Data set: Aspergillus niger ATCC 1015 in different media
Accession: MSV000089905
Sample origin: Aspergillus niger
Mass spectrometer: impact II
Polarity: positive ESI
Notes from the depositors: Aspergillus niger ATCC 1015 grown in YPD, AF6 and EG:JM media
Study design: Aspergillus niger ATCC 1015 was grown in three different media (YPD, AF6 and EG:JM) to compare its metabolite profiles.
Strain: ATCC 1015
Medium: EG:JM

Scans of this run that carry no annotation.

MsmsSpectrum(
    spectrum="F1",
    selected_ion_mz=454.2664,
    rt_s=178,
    moz=[132.096,140.137,160.984,182.076,195.107,197.159,201.119,211.142,213.118,217.129,225.155,238.151,245.126,252.129,279.143,280.201,308.194,341.181],
    intensity=[0.13,0.40,0.12,0.12,0.38,1.00,0.28,0.14,0.40,0.23,0.57,0.28,0.23,0.22,0.13,0.12,0.25,0.25]
)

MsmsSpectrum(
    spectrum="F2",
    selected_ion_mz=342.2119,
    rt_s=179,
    moz=[116.064,154.056,158.086,172.128,181.092,200.123,206.089,209.088,214.150,227.099,251.110,252.094,282.178,283.162,284.165,286.148,308.157,342.212],
    intensity=[0.11,0.11,0.20,0.73,0.52,0.34,0.15,0.28,0.85,0.58,0.20,0.22,0.15,1.00,0.12,0.21,0.24,0.61]
)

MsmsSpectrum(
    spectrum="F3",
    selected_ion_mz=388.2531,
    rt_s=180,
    moz=[129.049,133.080,134.083,149.017,152.065,167.112,170.052,173.124,177.106,190.960,216.083,221.124,227.134,240.083,250.874,300.109,311.165,371.181],
    intensity=[0.16,1.00,0.11,0.85,0.10,0.11,0.14,0.11,0.47,0.13,0.13,0.09,0.12,0.13,0.14,0.09,0.10,0.13]
)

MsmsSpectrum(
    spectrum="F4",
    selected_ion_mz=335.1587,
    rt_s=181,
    moz=[122.055,142.080,143.083,144.096,152.065,162.086,166.079,180.905,191.829,192.096,193.100,204.892,208.093,238.104,239.106,245.127,263.135,317.148],
    intensity=[0.13,1.00,0.21,0.11,0.23,0.25,0.12,0.22,0.12,0.93,0.21,0.11,0.31,0.39,0.20,0.11,0.12,0.12]
)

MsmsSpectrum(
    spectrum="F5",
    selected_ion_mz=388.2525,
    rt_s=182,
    moz=[133.080,134.083,136.068,149.017,150.021,157.073,172.106,173.124,175.091,177.108,179.114,181.129,239.145,249.868,292.178,292.942,300.108,309.147],
    intensity=[1.00,0.06,0.07,0.52,0.10,0.07,0.06,0.12,0.08,0.20,0.11,0.09,0.07,0.06,0.07,0.06,0.12,0.11]
)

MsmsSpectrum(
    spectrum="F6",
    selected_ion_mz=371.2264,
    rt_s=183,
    moz=[113.957,118.047,129.048,162.085,177.109,183.006,196.012,197.045,198.974,210.002,217.115,225.165,227.141,230.133,261.121,331.126,357.162,368.385],
    intensity=[0.59,0.64,0.51,1.00,0.57,0.72,0.72,0.49,0.71,0.55,0.68,0.74,0.70,0.57,0.62,0.53,0.52,0.64]
)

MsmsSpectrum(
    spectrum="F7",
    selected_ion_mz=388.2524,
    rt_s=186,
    moz=[133.081,149.018,150.021,166.069,173.125,177.106,200.086,201.950,210.938,211.139,219.158,225.118,243.127,300.111,306.862,309.146,311.170,327.159],
    intensity=[0.54,1.00,0.14,0.08,0.09,0.23,0.16,0.09,0.07,0.08,0.07,0.09,0.08,0.08,0.09,0.11,0.09,0.11]
)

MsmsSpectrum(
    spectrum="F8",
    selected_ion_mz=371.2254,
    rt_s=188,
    moz=[133.080,155.076,177.107,211.175,217.114,220.913,226.058,227.124,253.149,257.950,262.951,267.943,277.034,284.054,353.868,368.188,369.205,371.227],
    intensity=[0.26,0.25,0.26,0.20,0.45,0.19,0.21,1.00,0.25,0.20,0.19,0.22,0.24,0.21,0.19,0.27,0.21,0.84]
)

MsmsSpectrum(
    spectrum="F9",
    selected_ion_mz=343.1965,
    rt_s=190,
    moz=[167.147,172.127,184.103,197.125,227.133,235.069,243.130,247.240,282.274,294.906,311.168,313.272,323.269,325.289,326.293,327.152,341.167,343.195],
    intensity=[0.04,0.06,0.03,0.04,0.05,0.04,0.07,0.04,0.09,0.03,0.04,0.03,0.04,0.27,0.07,0.05,0.07,1.00]
)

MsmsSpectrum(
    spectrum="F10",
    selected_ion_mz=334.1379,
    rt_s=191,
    moz=[188.065,193.924,197.087,201.136,205.093,229.128,240.102,242.115,250.878,272.878,273.176,300.869,305.147,313.268,314.157,317.148,319.164,331.129],
    intensity=[0.97,0.51,0.43,0.63,0.59,0.55,0.42,0.67,0.69,0.49,0.79,0.42,0.81,0.54,0.49,0.59,0.97,1.00]
)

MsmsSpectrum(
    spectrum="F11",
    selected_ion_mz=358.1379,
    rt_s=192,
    moz=[146.054,156.075,157.078,168.076,183.069,183.086,190.118,194.053,202.082,209.104,211.139,217.129,225.041,229.093,230.095,263.135,285.120,295.101],
    intensity=[0.04,1.00,0.15,0.13,0.04,0.22,0.05,0.04,0.04,0.04,0.05,0.07,0.05,0.33,0.06,0.05,0.13,0.06]
)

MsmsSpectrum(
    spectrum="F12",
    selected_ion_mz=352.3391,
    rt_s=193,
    moz=[127.087,139.089,154.001,186.085,187.081,193.126,197.088,197.122,207.109,211.142,214.015,220.841,227.196,238.992,277.163,277.210,278.163,305.164],
    intensity=[0.48,0.58,0.48,0.46,0.58,0.66,0.52,0.52,0.48,0.47,0.53,0.51,0.50,0.70,1.00,0.50,0.47,0.48]
)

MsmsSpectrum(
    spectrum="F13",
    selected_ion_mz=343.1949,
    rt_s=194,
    moz=[132.096,155.101,172.855,178.916,183.963,184.103,197.124,202.126,208.138,209.085,223.151,227.102,228.093,243.130,251.135,254.147,276.893,343.195],
    intensity=[0.38,0.21,0.15,0.14,0.20,0.42,1.00,0.17,0.38,0.14,0.16,0.16,0.15,0.70,0.18,0.54,0.18,0.56]
)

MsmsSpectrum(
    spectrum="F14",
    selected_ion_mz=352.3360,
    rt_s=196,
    moz=[151.963,153.906,168.017,170.020,171.917,189.974,193.133,197.123,217.005,221.122,236.098,239.134,243.135,267.077,277.161,278.113,280.131,337.198],
    intensity=[0.56,0.65,0.54,0.51,0.77,0.49,0.64,1.00,0.65,0.50,0.58,0.58,0.53,0.73,0.90,0.63,0.60,0.50]
)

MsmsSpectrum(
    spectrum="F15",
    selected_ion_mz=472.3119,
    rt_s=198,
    moz=[158.091,159.095,167.110,187.101,195.107,197.122,199.175,203.099,213.119,214.082,217.078,227.173,229.113,231.109,232.111,243.129,265.113,347.178],
    intensity=[0.74,0.16,0.13,0.14,0.13,0.22,0.44,0.15,0.23,0.43,0.16,0.43,0.44,1.00,0.25,0.58,0.13,0.14]
)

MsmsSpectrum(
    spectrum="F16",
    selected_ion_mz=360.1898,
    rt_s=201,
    moz=[120.076,140.981,152.050,154.060,156.075,158.019,182.113,188.066,217.128,227.878,229.095,230.089,253.152,263.138,279.212,283.261,287.157,300.102],
    intensity=[0.61,0.39,0.79,0.38,0.91,0.46,0.44,0.49,1.00,0.40,0.83,0.48,0.50,0.95,0.45,0.42,0.38,0.45]
)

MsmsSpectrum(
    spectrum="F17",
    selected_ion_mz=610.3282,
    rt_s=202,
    moz=[133.081,138.049,144.059,168.060,169.062,177.106,186.072,187.074,204.080,211.140,213.117,221.136,239.092,251.018,290.109,307.032,415.251,570.849],
    intensity=[0.18,0.45,0.12,0.49,0.23,0.17,0.50,0.15,1.00,0.11,0.11,0.15,0.11,0.10,0.12,0.10,0.21,0.10]
)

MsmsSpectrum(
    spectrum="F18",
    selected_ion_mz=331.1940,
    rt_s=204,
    moz=[171.144,173.123,174.125,174.986,199.138,201.950,211.140,213.154,227.196,231.177,243.131,246.859,250.871,311.317,313.270,328.193,328.337,331.195],
    intensity=[0.10,0.24,0.07,0.08,0.08,0.12,0.08,0.11,0.07,0.17,0.10,0.10,0.10,0.08,0.13,0.11,0.10,1.00]
)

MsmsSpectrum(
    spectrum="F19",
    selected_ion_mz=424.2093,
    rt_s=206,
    moz=[194.110,213.120,239.145,249.155,261.142,265.115,277.152,282.275,293.113,294.114,307.162,339.196,340.199,342.198,406.196,411.221,421.213,424.206],
    intensity=[0.11,0.84,0.13,1.00,0.38,0.14,0.64,0.21,0.26,0.15,0.12,0.15,0.15,0.12,0.19,0.19,0.19,0.60]
)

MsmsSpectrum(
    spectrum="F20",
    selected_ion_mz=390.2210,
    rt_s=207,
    moz=[132.059,149.017,156.060,159.071,185.123,191.923,196.106,211.141,230.100,231.131,239.135,244.093,250.004,267.094,277.156,309.147,311.164,343.187],
    intensity=[0.25,1.00,0.08,0.08,0.14,0.10,0.10,0.09,0.11,0.22,0.11,0.08,0.09,0.10,0.10,0.18,0.27,0.15]
)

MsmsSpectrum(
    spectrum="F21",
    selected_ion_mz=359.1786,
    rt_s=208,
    moz=[127.081,156.077,156.098,167.074,185.101,190.119,192.060,200.085,202.103,210.005,210.076,211.141,214.101,217.128,219.948,221.968,244.079,263.137],
    intensity=[0.35,1.00,0.34,0.67,0.30,0.49,0.33,0.64,0.37,0.32,0.32,0.60,0.47,0.67,0.35,0.34,0.36,0.47]
)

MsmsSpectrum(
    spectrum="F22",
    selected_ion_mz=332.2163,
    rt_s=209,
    moz=[128.102,129.964,155.943,169.127,170.908,172.857,173.123,173.958,174.128,187.867,197.895,198.022,200.852,250.876,259.141,270.274,311.195,330.122],
    intensity=[0.08,0.08,0.07,0.09,0.08,0.07,1.00,0.07,0.16,0.08,0.07,0.07,0.11,0.06,0.08,0.06,0.08,0.07]
)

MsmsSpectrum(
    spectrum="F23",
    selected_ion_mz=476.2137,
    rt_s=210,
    moz=[130.059,157.091,185.087,187.081,201.120,203.098,211.141,244.090,246.120,247.121,263.134,274.117,297.004,300.113,306.910,310.157,347.173,458.209],
    intensity=[0.12,0.08,0.32,0.31,0.10,0.65,0.11,0.11,1.00,0.10,0.08,0.31,0.11,0.09,0.07,0.11,0.09,0.08]
)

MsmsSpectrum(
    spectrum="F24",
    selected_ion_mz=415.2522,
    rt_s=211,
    moz=[116.064,159.071,171.108,172.128,197.123,199.101,199.139,211.139,213.120,217.088,217.149,253.995,271.116,279.129,280.164,313.202,314.203,319.163],
    intensity=[0.37,0.43,0.49,0.43,0.77,0.65,0.34,1.00,0.43,0.38,0.37,0.45,0.45,0.42,0.45,0.35,0.58,0.62]
)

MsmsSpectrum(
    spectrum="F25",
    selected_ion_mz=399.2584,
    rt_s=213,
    moz=[116.064,157.128,158.131,183.144,185.123,186.127,211.141,212.096,213.121,213.154,214.121,215.135,227.098,256.260,283.073,319.163,397.205,397.247],
    intensity=[0.08,1.00,0.25,0.09,0.61,0.13,0.17,0.10,0.13,0.10,0.08,0.14,0.08,0.09,0.12,0.13,0.09,0.08]
)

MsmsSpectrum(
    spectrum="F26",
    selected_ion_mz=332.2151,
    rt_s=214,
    moz=[122.023,169.127,170.908,172.129,172.859,173.124,182.089,185.007,188.066,200.861,202.870,226.933,227.149,251.136,253.112,270.276,330.121,330.180],
    intensity=[0.27,0.44,0.55,0.25,0.33,1.00,0.49,0.26,0.45,0.27,0.28,0.28,0.84,0.39,0.26,0.35,0.42,0.26]
)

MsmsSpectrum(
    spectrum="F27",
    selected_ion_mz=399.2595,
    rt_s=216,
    moz=[116.065,157.128,158.130,171.108,183.145,185.123,195.144,208.997,211.140,212.141,213.118,215.135,217.093,229.152,244.114,267.131,343.150,381.213],
    intensity=[0.15,1.00,0.11,0.08,0.11,0.35,0.09,0.10,0.26,0.07,0.32,0.10,0.07,0.08,0.16,0.08,0.07,0.11]
)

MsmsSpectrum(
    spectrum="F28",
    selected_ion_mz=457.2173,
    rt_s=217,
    moz=[172.128,213.118,214.122,217.129,229.113,245.119,295.163,337.174,338.178,342.202,373.173,395.176,411.222,412.227,439.204,455.195,455.224,457.219],
    intensity=[0.05,0.17,0.05,0.05,0.06,0.05,0.25,1.00,0.24,0.08,0.12,0.05,0.25,0.06,0.06,0.06,0.06,0.84]
)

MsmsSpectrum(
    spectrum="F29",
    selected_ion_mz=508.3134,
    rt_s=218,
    moz=[197.125,213.119,214.123,215.125,215.972,246.140,298.207,310.174,312.188,370.970,397.227,407.227,415.236,422.263,506.227,506.297,506.529,508.312],
    intensity=[0.04,1.00,0.12,0.05,0.15,0.03,0.08,0.05,0.12,0.03,0.03,0.03,0.05,0.04,0.08,0.13,0.08,0.22]
)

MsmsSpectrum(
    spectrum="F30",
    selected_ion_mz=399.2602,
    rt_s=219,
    moz=[116.064,143.112,155.004,156.071,157.129,171.108,175.113,195.144,208.092,212.098,213.119,226.103,229.150,238.105,241.150,251.135,381.212,397.206],
    intensity=[0.20,0.58,0.32,0.21,0.42,0.55,0.21,0.27,0.32,0.27,1.00,0.21,0.24,0.20,0.44,0.19,0.26,0.24]
)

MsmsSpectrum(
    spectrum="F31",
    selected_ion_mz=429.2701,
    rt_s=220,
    moz=[123.050,169.057,172.857,173.125,176.047,177.028,188.066,201.119,211.139,229.151,240.075,253.150,262.028,271.120,274.788,279.074,280.081,333.124],
    intensity=[0.22,0.22,0.22,1.00,0.43,0.23,0.22,0.88,0.45,0.51,0.22,0.27,0.23,0.28,0.22,0.58,0.33,0.24]
)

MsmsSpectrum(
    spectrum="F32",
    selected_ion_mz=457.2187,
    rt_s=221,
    moz=[136.071,178.081,195.109,201.119,204.105,211.140,213.118,214.123,217.129,223.137,230.118,240.081,254.091,282.062,295.161,299.086,301.037,337.172],
    intensity=[0.21,0.14,0.15,0.21,0.15,0.20,1.00,0.21,0.16,0.16,0.18,0.16,0.33,0.19,0.18,0.15,0.14,0.17]
)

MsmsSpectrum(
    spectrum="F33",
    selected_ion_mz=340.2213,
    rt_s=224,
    moz=[153.134,154.137,155.101,169.164,172.069,172.128,180.062,181.094,182.062,187.953,193.128,208.094,211.139,226.101,237.118,241.130,309.154,319.046],
    intensity=[0.90,0.48,0.72,0.55,0.43,1.00,0.51,0.50,0.48,0.52,0.59,0.48,0.63,0.46,0.64,0.41,0.43,0.44]
)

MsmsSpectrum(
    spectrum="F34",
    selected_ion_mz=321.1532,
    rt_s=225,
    moz=[120.075,147.104,162.086,162.099,170.021,174.083,187.118,190.929,201.041,215.115,216.097,226.051,230.991,261.123,279.091,279.179,280.094,297.254],
    intensity=[0.17,0.12,0.12,0.12,0.13,0.18,0.25,0.18,0.26,0.33,0.19,0.11,0.12,0.18,1.00,0.20,0.21,0.15]
)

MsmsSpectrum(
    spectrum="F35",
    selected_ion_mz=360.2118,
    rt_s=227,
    moz=[120.077,169.013,183.086,183.144,185.160,217.129,225.041,226.047,227.100,228.121,235.104,239.962,241.120,271.949,293.114,313.118,313.152,348.147],
    intensity=[0.37,0.41,0.78,0.49,1.00,0.84,0.46,0.45,0.35,0.40,0.39,0.34,0.38,0.44,0.83,0.39,0.44,0.34]
)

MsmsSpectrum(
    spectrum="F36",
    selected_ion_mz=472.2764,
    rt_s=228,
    moz=[155.982,173.075,185.086,195.108,197.124,211.138,222.001,226.058,226.078,228.058,244.088,262.027,269.113,274.116,285.139,294.063,323.798,347.175],
    intensity=[0.30,0.21,0.23,0.29,0.52,0.28,0.19,0.21,1.00,0.26,0.27,0.18,0.19,0.29,0.21,0.21,0.20,0.20]
)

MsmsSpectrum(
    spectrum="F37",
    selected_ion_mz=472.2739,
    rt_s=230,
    moz=[133.081,155.064,173.075,197.123,199.091,209.125,213.116,217.101,226.078,239.135,243.128,261.130,287.142,291.109,295.135,301.135,312.155,347.175],
    intensity=[0.67,0.84,0.36,0.40,0.38,0.21,0.37,0.33,1.00,0.21,0.22,0.75,0.32,0.23,0.25,0.20,0.45,0.26]
)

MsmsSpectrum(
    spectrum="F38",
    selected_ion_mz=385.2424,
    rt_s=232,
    moz=[116.064,157.090,171.108,180.060,181.129,194.113,196.929,197.160,208.072,208.093,211.140,213.117,251.045,252.096,253.134,282.093,313.138,313.204],
    intensity=[0.56,0.38,0.71,0.36,0.27,0.60,0.28,0.28,0.26,0.30,0.48,1.00,0.25,0.25,0.26,0.25,0.25,0.44]
)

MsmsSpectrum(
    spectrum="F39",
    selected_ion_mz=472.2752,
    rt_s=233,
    moz=[125.054,129.049,131.064,133.080,137.054,155.065,173.076,175.091,177.107,197.123,199.091,217.102,226.078,239.143,243.117,261.129,287.146,455.249],
    intensity=[0.33,0.20,0.18,0.55,0.18,1.00,0.17,0.28,0.36,0.36,0.44,0.24,0.36,0.26,0.21,0.84,0.18,0.39]
)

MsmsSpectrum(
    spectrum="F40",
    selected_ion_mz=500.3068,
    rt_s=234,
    moz=[133.079,155.065,159.086,160.089,173.075,177.106,193.091,195.118,203.099,206.065,213.118,243.119,284.053,287.145,305.156,311.162,336.154,455.246],
    intensity=[0.41,0.59,0.51,0.24,0.29,0.39,0.25,0.31,0.24,0.25,0.62,0.67,0.24,0.30,0.30,0.24,0.29,1.00]
)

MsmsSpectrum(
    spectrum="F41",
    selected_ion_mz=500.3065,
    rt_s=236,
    moz=[133.081,155.065,159.086,175.091,177.107,195.117,199.092,213.118,231.166,243.120,261.129,287.147,305.156,349.183,367.195,420.249,455.248,468.267],
    intensity=[0.28,0.57,0.25,0.26,0.24,0.34,0.29,0.51,0.19,0.28,0.18,0.22,0.29,0.18,0.21,0.52,1.00,0.34]
)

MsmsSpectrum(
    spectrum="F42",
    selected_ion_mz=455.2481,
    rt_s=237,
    moz=[130.079,133.079,155.100,184.014,199.175,211.139,212.044,213.119,225.120,227.055,227.170,229.092,241.114,247.068,291.113,310.174,321.167,453.207],
    intensity=[0.35,0.47,0.63,0.46,1.00,0.54,0.57,0.66,0.39,0.41,0.47,0.35,0.39,0.53,0.55,0.63,0.40,0.48]
)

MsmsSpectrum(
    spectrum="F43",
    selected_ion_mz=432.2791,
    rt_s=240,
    moz=[133.080,134.083,177.107,178.109,221.133,238.115,371.226],
    intensity=[1.00,0.08,0.49,0.06,0.03,0.06,0.03]
)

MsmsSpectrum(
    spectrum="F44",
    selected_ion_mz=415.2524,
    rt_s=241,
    moz=[133.080,144.070,149.020,159.107,164.086,165.086,172.065,177.107,187.102,211.103,212.098,229.150,230.155,253.113,268.129,279.094,288.200,318.178],
    intensity=[1.00,0.23,0.20,0.83,0.22,0.21,0.37,0.45,0.83,0.31,0.26,0.79,0.22,0.36,0.19,0.23,0.20,0.20]
)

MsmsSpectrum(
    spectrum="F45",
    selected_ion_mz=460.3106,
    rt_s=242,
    moz=[133.080,136.068,177.107,198.030,199.175,211.106,212.045,213.118,217.132,226.060,254.093,257.125,259.160,267.141,279.092,296.123,312.154,347.173],
    intensity=[1.00,0.32,0.51,0.36,0.31,0.29,0.27,0.70,0.25,0.47,0.27,0.41,0.25,0.30,0.26,0.31,0.29,0.37]
)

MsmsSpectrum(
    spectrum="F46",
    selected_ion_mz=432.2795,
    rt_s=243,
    moz=[131.066,133.080,159.107,169.997,177.107,182.069,205.094,213.121,221.094,228.117,238.113,253.105,261.123,262.023,263.028,287.155,289.128,311.163],
    intensity=[0.09,1.00,0.09,0.11,0.61,0.08,0.08,0.09,0.08,0.09,0.08,0.08,0.08,0.07,0.13,0.08,0.08,0.13]
)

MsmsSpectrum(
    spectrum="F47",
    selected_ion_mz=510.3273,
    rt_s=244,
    moz=[169.091,199.140,199.176,202.953,213.119,214.123,227.171,284.159,310.172,325.211],
    intensity=[0.07,0.05,0.12,0.03,1.00,0.08,0.14,0.07,0.05,0.03]
)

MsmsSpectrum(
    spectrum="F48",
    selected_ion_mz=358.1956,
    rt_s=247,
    moz=[116.064,162.097,194.113,198.117,210.106,211.138,212.123,217.129,225.119,241.129,249.156,254.146,279.178,295.162,296.166,309.177,320.163,325.187],
    intensity=[0.60,0.47,0.39,0.30,0.33,0.70,1.00,0.37,0.55,0.23,0.28,0.44,0.28,0.94,0.31,0.36,0.24,0.29]
)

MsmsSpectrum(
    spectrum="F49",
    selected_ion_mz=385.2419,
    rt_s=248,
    moz=[116.064,125.065,129.047,129.096,138.050,157.091,193.127,194.110,195.071,205.091,229.149,236.120,267.061,279.128,301.036,316.155,319.048,345.155],
    intensity=[0.77,0.44,0.48,1.00,0.42,0.70,0.42,0.60,0.44,0.53,0.57,0.46,0.46,0.41,0.96,0.42,0.61,0.63]
)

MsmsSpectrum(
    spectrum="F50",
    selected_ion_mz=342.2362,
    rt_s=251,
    moz=[130.059,138.087,139.088,155.102,167.113,167.149,168.074,170.091,172.128,183.146,204.932,211.139,212.142,230.075,245.180,249.087,254.075,271.078],
    intensity=[0.60,0.77,0.50,0.78,0.49,0.51,0.46,0.61,1.00,0.90,0.49,0.87,0.58,0.53,0.62,0.75,0.47,0.73]
)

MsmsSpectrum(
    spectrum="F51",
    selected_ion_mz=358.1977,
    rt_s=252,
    moz=[116.065,138.096,156.075,157.080,166.092,167.094,168.075,183.087,187.082,188.065,201.120,211.140,212.098,212.124,229.092,239.135,263.136,313.163],
    intensity=[0.07,0.11,0.17,0.05,1.00,0.06,0.11,0.09,0.10,0.05,0.04,0.07,0.09,0.05,0.09,0.08,0.10,0.19]
)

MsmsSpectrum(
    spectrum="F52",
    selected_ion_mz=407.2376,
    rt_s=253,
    moz=[120.076,128.101,129.103,164.102,174.107,199.176,210.109,211.140,212.123,225.041,226.058,230.134,241.187,245.180,258.129,287.194,323.195,360.188],
    intensity=[0.10,1.00,0.10,0.10,0.56,0.09,0.09,0.16,0.17,0.09,0.09,0.61,0.14,0.26,0.18,0.29,0.49,0.12]
)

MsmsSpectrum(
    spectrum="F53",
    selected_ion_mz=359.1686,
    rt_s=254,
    moz=[116.064,156.075,166.092,167.095,168.076,183.086,188.066,201.119,202.092,212.066,212.124,216.107,229.092,263.136,285.120,295.106,313.162,359.168],
    intensity=[0.09,0.65,1.00,0.09,0.11,0.09,0.09,0.11,0.22,0.10,0.08,0.08,0.23,0.14,0.12,0.09,0.17,0.31]
)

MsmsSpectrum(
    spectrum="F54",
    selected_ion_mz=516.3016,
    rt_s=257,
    moz=[133.080,137.054,155.065,173.075,177.107,186.107,199.092,213.118,214.103,215.134,243.118,261.130,300.153,305.157,331.173,354.163,468.281,499.277],
    intensity=[0.77,0.18,0.89,0.18,0.67,0.44,0.31,0.20,0.34,0.18,0.23,1.00,0.26,0.47,0.20,0.27,0.26,0.21]
)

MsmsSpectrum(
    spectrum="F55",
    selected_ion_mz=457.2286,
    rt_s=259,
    moz=[136.070,155.101,166.081,172.128,173.124,183.110,201.118,202.123,213.120,215.134,229.114,231.110,243.130,277.115,283.139,294.142,295.144,312.153],
    intensity=[0.19,0.06,0.06,0.09,0.07,0.07,0.39,0.10,0.06,0.16,0.14,0.06,0.17,0.19,0.09,1.00,0.12,0.06]
)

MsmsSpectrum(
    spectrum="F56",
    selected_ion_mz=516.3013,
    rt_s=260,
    moz=[133.080,151.091,155.064,173.075,175.091,177.107,195.118,199.092,217.103,239.145,243.118,261.130,287.146,305.157,331.173,411.221,455.248,499.275],
    intensity=[1.00,0.16,0.97,0.45,0.41,0.59,0.42,0.31,0.19,0.22,0.45,0.25,0.53,0.42,0.17,0.14,0.15,0.43]
)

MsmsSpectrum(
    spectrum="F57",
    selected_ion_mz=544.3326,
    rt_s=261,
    moz=[170.112,177.107,180.097,184.102,185.087,213.119,214.102,227.134,231.093,255.130,272.157,320.158,338.169,382.161,466.228,484.238,500.237,506.223],
    intensity=[0.21,0.19,0.19,0.28,0.17,0.25,0.24,0.41,0.18,0.51,0.20,0.28,1.00,0.23,0.23,0.31,0.43,0.17]
)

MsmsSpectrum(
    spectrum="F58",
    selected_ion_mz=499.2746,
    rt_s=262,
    moz=[133.080,172.127,177.107,195.117,211.139,213.118,213.145,214.118,215.133,231.077,233.123,237.119,243.116,338.168,371.226,459.279,466.226,497.236],
    intensity=[0.35,0.09,0.36,0.09,0.06,0.34,0.05,0.10,0.08,0.05,0.07,0.22,0.05,0.08,0.05,0.07,0.06,1.00]
)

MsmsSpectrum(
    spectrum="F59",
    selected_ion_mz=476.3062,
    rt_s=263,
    moz=[133.080,134.084,159.086,177.107,178.111,187.082,198.088,213.119,214.121,215.135,216.138,219.075,221.135,244.092,264.119,391.164,392.166,459.279],
    intensity=[1.00,0.08,0.19,0.72,0.07,0.05,0.07,0.18,0.06,0.08,0.06,0.04,0.05,0.04,0.13,0.27,0.05,0.05]
)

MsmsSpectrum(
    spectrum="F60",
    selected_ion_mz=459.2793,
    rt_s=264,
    moz=[133.080,156.071,160.071,169.053,172.127,179.074,211.138,217.129,221.131,224.049,243.128,262.027,265.075,268.113,281.145,294.138,297.137,302.144],
    intensity=[1.00,0.34,0.41,0.43,0.60,0.36,0.42,0.47,0.41,0.33,0.67,0.46,0.42,0.34,0.56,0.42,0.42,0.33]
)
